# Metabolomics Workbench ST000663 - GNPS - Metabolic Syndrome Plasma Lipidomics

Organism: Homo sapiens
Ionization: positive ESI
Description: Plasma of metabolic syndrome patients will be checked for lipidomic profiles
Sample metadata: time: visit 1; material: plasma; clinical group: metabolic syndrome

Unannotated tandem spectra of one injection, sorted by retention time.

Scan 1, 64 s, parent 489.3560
119.0881 4
120.0882 1
121.1041 1
387.2065 3
416.2041 3
471.2896 5
471.3431 4
471.3904 10
472.3810 2
489.3508 100

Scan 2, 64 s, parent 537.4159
123.0906 8
206.1595 10
223.1722 6
224.1711 14
231.1724 6
239.1690 5
277.2123 17
278.2238 12
279.2311 11
289.1783 5
291.1661 6
369.2790 8
372.9410 12
389.3422 13
391.2895 5
394.3080 5
406.2943 7
417.1574 9
435.1674 7
447.3584 9
465.3641 9
465.3845 8
466.3737 13
477.2184 5
477.2867 37
481.1713 18
483.3898 7
484.3079 5
484.3725 8
495.2970 12
501.3940 31
501.4147 6
502.3958 100
519.4014 68
520.4063 28
537.4124 82

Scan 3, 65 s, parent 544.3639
88.0801 2
88.1125 100
102.1233 2
104.1051 8
119.0836 11
129.1057 2
167.9896 4
184.0723 46
185.0751 12
186.0756 2
205.1538 2
227.0788 4
261.1194 6
263.1245 5
266.1458 4
279.1626 4
289.2144 4
438.1827 17
439.2503 6
484.1992 5
484.2962 24
509.3426 4
526.3224 13
526.3694 4
527.2546 5
527.3033 4
527.3494 11
527.3721 3
542.6494 6

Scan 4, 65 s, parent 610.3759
125.0018 4
149.0179 3
184.0736 41
195.0336 3
196.1234 1
214.1426 3
281.0420 2
296.0564 1
355.0625 4
371.0992 2
383.1956 1
387.3495 1
437.2003 1
550.1819 2
550.3354 6
550.3613 3
593.2240 2
593.2567 2
610.3692 100

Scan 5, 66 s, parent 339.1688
59.0711 5
98.9745 45
105.0711 3
114.9616 9
128.0600 28
129.0683 27
145.0648 4
145.1040 10
147.0807 7
158.9979 84
159.0334 13
174.9367 9
177.0068 23
185.1380 7
189.1232 9
209.0356 10
214.9554 10
216.9815 7
219.0181 59
219.0550 34
227.0332 11
227.0485 80
237.0721 3
256.9638 13
274.9744 37
279.0413 3
283.1123 100
339.1730 68

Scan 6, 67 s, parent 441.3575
119.0864 100
133.0676 20
134.0681 12
172.9409 9
172.9459 25
214.9520 15
274.1548 26
275.0209 11
278.9776 6
290.1524 18
321.2212 18
405.3475 14

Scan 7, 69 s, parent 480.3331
57.0707 1
57.0778 1
71.0877 2
85.1041 3
87.0455 2
89.0598 5
127.0739 1
127.1496 1
133.0843 11
135.1154 1
165.0918 1
177.1161 1
207.0288 1
221.1403 3
223.0598 9
223.0737 1
247.2048 6
281.0493 6
291.2386 3
297.0769 3
313.0996 3
355.0692 1
369.1704 4
400.2373 3
408.7505 12
420.1828 28
420.2076 1
427.3057 5
436.2743 5
463.1308 4
463.1807 8
463.2063 2
463.3111 2
463.3392 4
471.8185 22
480.3298 100

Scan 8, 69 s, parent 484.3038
88.0744 3
88.1121 100
109.0965 4
129.0576 5
133.0978 4
184.0739 3
225.1828 7
263.1203 9
291.2241 10
301.2107 6
309.2426 4
311.2760 4
333.1666 11
333.2709 2
343.2681 4
389.3321 22
397.2010 23
403.3611 32
413.3450 29
413.3709 14
421.3625 26
431.3403 7
431.3635 41
449.3566 68
467.1436 5
467.3504 5
467.3715 45

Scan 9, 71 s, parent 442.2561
101.0255 4
119.0840 16
129.0553 6
133.0623 3
135.0786 8
149.0984 3
156.0898 2
157.1001 4
171.1344 5
199.1137 9
207.0967 7
217.1149 10
263.1275 39
397.2053 100
442.2563 35

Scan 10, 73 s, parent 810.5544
119.0854 2
133.0853 2
263.1270 8
291.2321 3
397.2000 79
414.2271 5
793.5281 11
810.5538 100

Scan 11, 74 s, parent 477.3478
151.1196 2
219.1725 13
371.0726 15
418.2529 8
419.2001 8
436.1280 12
462.2921 8
477.3528 100

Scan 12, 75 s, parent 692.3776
119.0853 8
133.0632 2
149.0215 29
199.1116 4
205.0863 32
207.0972 6
263.1266 11
279.1567 75
296.1844 6
397.1993 100
401.4180 2
414.2297 14

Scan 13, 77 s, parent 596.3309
125.0008 2
132.0425 5
184.0727 71
187.9567 2
239.1423 4
286.0994 4
550.1571 2
579.2966 2
596.3350 100

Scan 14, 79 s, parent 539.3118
93.0715 1
104.1064 9
105.0732 1
162.9429 2
184.0736 5
240.0957 4
288.9324 2
296.0539 1
319.1967 7
337.2695 5
337.2832 1
455.1874 9
473.1986 9
479.1888 1
486.3893 1
499.2157 2
502.2744 5
502.3197 15
502.3570 3
503.4089 1
509.7754 11
521.4145 1
539.3128 100

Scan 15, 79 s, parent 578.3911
184.0733 15
395.0970 2
451.1630 10
502.3284 8
520.3363 100
561.2675 9
578.3945 12

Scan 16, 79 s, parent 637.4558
89.0616 1
133.0873 1
134.0927 2
135.0926 2
176.1019 2
178.1116 1
184.0731 4
195.0369 2
247.2077 1
248.2089 2
291.2243 4
291.2436 3
319.2524 3
517.2376 2
520.3381 12
559.3754 2
577.3865 13
606.7750 3
619.4064 3
620.4220 7
620.4349 2
620.4583 9
637.4627 100

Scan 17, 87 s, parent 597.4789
59.0652 12
119.0827 6
132.0490 20
133.0465 6
184.0706 10
195.0402 45
196.0429 17
196.0526 10
213.0463 8
240.0980 16
259.0085 8
267.1610 5
291.0688 7
347.1139 31
347.1480 6
369.1986 10
369.2108 14
391.0484 6
416.1322 7
433.1550 9
464.1680 7
466.1869 9
475.1134 7
479.2508 14
496.3436 47
517.3615 7
524.1022 53
535.2932 85
540.1749 8
541.1389 14
541.1584 60
555.3574 13
580.1661 100
580.2750 12
580.4188 11
595.3175 11

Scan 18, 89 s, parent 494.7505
104.1059 12
184.0713 91
258.1142 9
309.0988 10
364.1757 6
413.3316 100
423.3228 18
431.3429 18
434.3673 54
441.3284 9
453.1484 12
458.3587 25
459.3387 65
476.3368 13
476.3830 44
477.3229 6
477.3490 63
477.3939 51

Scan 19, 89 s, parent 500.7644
59.0618 41
59.0733 16
97.1027 8
97.1097 8
119.0888 9
177.1109 4
179.1150 4
184.0729 11
185.0761 17
186.0754 34
187.0751 8
195.1294 12
223.1733 17
239.1571 17
241.1814 4
261.2215 7
263.2396 20
281.2533 9
297.2376 48
337.2753 10
359.2048 16
429.3690 67
439.2209 24
447.3434 18
447.3761 18
465.3559 72
465.4007 12
483.3439 12
483.3666 100
483.4033 15

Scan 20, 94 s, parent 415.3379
71.0852 4
85.1004 3
88.1121 3
89.0594 6
119.0842 4
121.0636 13
122.0677 8
133.0842 6
134.0880 3
165.0889 12
166.0927 8
177.1112 2
209.1137 2
210.1166 4
248.2077 5
271.1514 43
272.1556 68
292.2322 4
397.2910 4
398.2954 100

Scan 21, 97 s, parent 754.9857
71.0828 2
104.1091 9
184.0745 20
427.3539 10
428.3771 2
459.2379 10
459.2550 9
478.3239 8
496.3336 78
507.3204 7
518.3168 80
754.9899 100

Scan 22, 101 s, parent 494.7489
104.1061 3
117.0085 6
135.0191 2
147.0182 5
159.0184 2
165.0303 12
183.0416 20
184.0710 3
215.0830 3
229.0025 64
271.0498 5
379.1056 16
417.1533 4
417.1682 2
435.1679 100
476.3875 5
477.2147 86
477.3573 3

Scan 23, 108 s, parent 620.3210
88.1154 1
104.1078 6
162.9464 2
180.9560 1
184.0738 3
236.9841 1
296.0551 1
321.2091 3
339.2157 1
441.2070 1
445.2025 4
457.2005 4
458.1597 1
475.2032 1
475.2215 1
501.2268 4
504.2731 9
522.3643 1
560.1937 2
560.2994 14
561.2266 1
561.2560 1
603.2623 1
603.4575 1
620.3212 100

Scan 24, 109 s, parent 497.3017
59.0609 5
60.0881 5
86.0976 15
104.1079 17
105.1088 3
105.1225 5
171.0327 4
184.0720 89
185.0724 21
185.0860 12
235.0119 29
253.0266 5
258.1075 10
314.2727 8
377.2049 13
411.2289 3
441.1751 100
455.1228 10
478.3300 3
479.3338 59

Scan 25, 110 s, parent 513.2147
184.0729 3
250.9850 21
393.1702 2
393.1883 4
457.1486 100
478.3974 5
495.4056 5
513.2141 41

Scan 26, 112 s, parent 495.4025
85.0302 2
131.0869 3
133.0998 3
163.1496 3
217.1669 4
228.9942 34
305.2456 18
319.1924 23
333.2833 9
361.3029 14
417.3628 15
423.3583 5
435.1684 5
435.1925 74
435.2375 5
435.3082 11
436.1714 79
437.1919 21
441.3680 34
442.3461 5
460.3549 11
477.1734 22
477.3839 100
478.1940 25
478.2170 21
495.3967 97

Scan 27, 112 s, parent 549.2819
59.0624 25
104.1066 3
133.0681 2
184.0697 3
184.0802 8
228.9967 5
489.2780 7
493.2021 2
549.2832 100

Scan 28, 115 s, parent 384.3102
57.0709 2
71.0857 4
85.1023 5
89.0610 6
121.0646 20
133.0641 2
133.0854 6
139.0748 3
147.0797 3
149.0249 3
165.0912 20
227.1267 100
305.2488 2
324.1885 5
334.1654 3
349.2163 2
367.2690 3
367.2857 9
367.3183 3

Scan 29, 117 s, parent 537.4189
104.1082 4
109.0987 2
117.0095 2
119.0896 4
120.0880 3
147.0193 2
184.0737 6
229.0014 15
230.0119 4
237.1619 4
238.1708 10
282.0493 3
319.1899 11
327.2836 3
379.1025 3
380.1112 6
401.1898 3
417.1347 2
435.1640 15
436.1720 24
440.1784 2
466.3719 6
477.1831 100
477.3278 8
484.4023 6
492.2321 7
493.3522 6
495.1975 23
495.2348 2
501.3939 4
502.4002 19
507.2513 5
510.3614 2
520.4019 22
537.4207 22

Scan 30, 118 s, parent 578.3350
88.0700 1
88.1135 29
104.1078 5
140.0643 1
435.1681 11
449.1474 2
457.2033 8
491.2219 10
492.3323 3
510.3327 1
518.1177 3
518.2674 10
529.3297 4
561.2247 1
578.3343 100

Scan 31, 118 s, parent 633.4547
143.1205 3
184.0798 2
195.0389 3
219.1750 2
308.0929 9
335.1909 2
354.0396 2
354.0526 8
356.0681 2
427.1588 2
504.1488 5
517.1596 2
560.2136 75
573.1535 2
598.1272 3
615.4276 8
616.2709 10
616.2903 4
633.4600 100

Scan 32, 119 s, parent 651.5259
59.0604 21
104.1043 6
184.0710 43
185.0772 19
412.0983 11
468.1544 6
511.3541 32
513.3101 12
534.3454 3
578.2838 3
591.2902 3
591.3247 17
595.2650 20
633.4221 14
634.2642 7
651.5228 100

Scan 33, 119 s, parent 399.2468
101.0973 17
143.0080 10
214.9533 4
256.9609 18
299.1591 42
338.9641 16
399.2458 100

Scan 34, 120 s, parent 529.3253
86.0935 2
104.1085 12
162.9442 1
184.0686 1
236.9871 2
240.0992 3
327.2921 6
397.2915 2
399.1665 2
409.1743 2
445.1935 2
463.2156 1
470.2961 1
473.1242 19
492.2650 8
492.2835 3
492.3185 4
492.3440 14
499.7827 5
527.6251 3
529.3279 100

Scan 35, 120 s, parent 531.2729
104.1048 12
104.1092 40
119.0852 87
133.0690 26
133.0995 26
150.9923 28
162.9477 7
250.7377 36
395.1677 34
475.1336 100
493.3612 51

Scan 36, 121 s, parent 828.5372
104.1122 1
119.0869 2
397.1989 5
433.1987 2
489.2295 5
496.7454 6
510.3529 9
516.3814 4
531.2635 5
531.2850 2
532.3379 3
548.3110 20
611.3207 1
811.8574 4
828.5388 100

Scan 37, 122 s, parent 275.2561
98.9758 6
113.9522 62
131.9591 28
141.9566 5
154.9751 65
154.9971 15
162.9503 10
172.0920 11
174.0154 11
196.9329 51
214.9512 6
215.0422 18
256.9657 100
258.0624 13

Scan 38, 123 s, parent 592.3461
59.0622 3
60.0664 1
102.1261 5
103.0857 1
104.1072 18
105.1117 1
135.0583 1
184.0761 4
240.1035 2
279.2360 3
307.0938 1
314.8212 1
327.2813 3
339.2485 1
443.3557 2
461.3515 3
461.3743 3
473.2635 2
479.0471 1
494.3125 5
495.0732 33
532.3345 16
533.2859 1
536.1194 6
539.4448 3
540.3096 3
557.4521 21
557.4747 3
574.3809 3
575.2843 1
575.3518 5
592.3441 100

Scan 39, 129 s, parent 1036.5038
119.0854 4
263.1264 2
307.1176 2
397.1978 6
411.1776 3
531.2711 100
548.2979 41
1036.5056 23

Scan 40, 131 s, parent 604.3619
74.0976 15
116.1510 2
119.0818 5
133.0637 2
164.0057 1
179.1386 1
184.0726 1
277.1034 2
342.0446 8
368.1548 17
386.1694 2
435.1630 5
531.2670 10
544.0944 1
548.2651 6
587.3528 4
604.3546 100
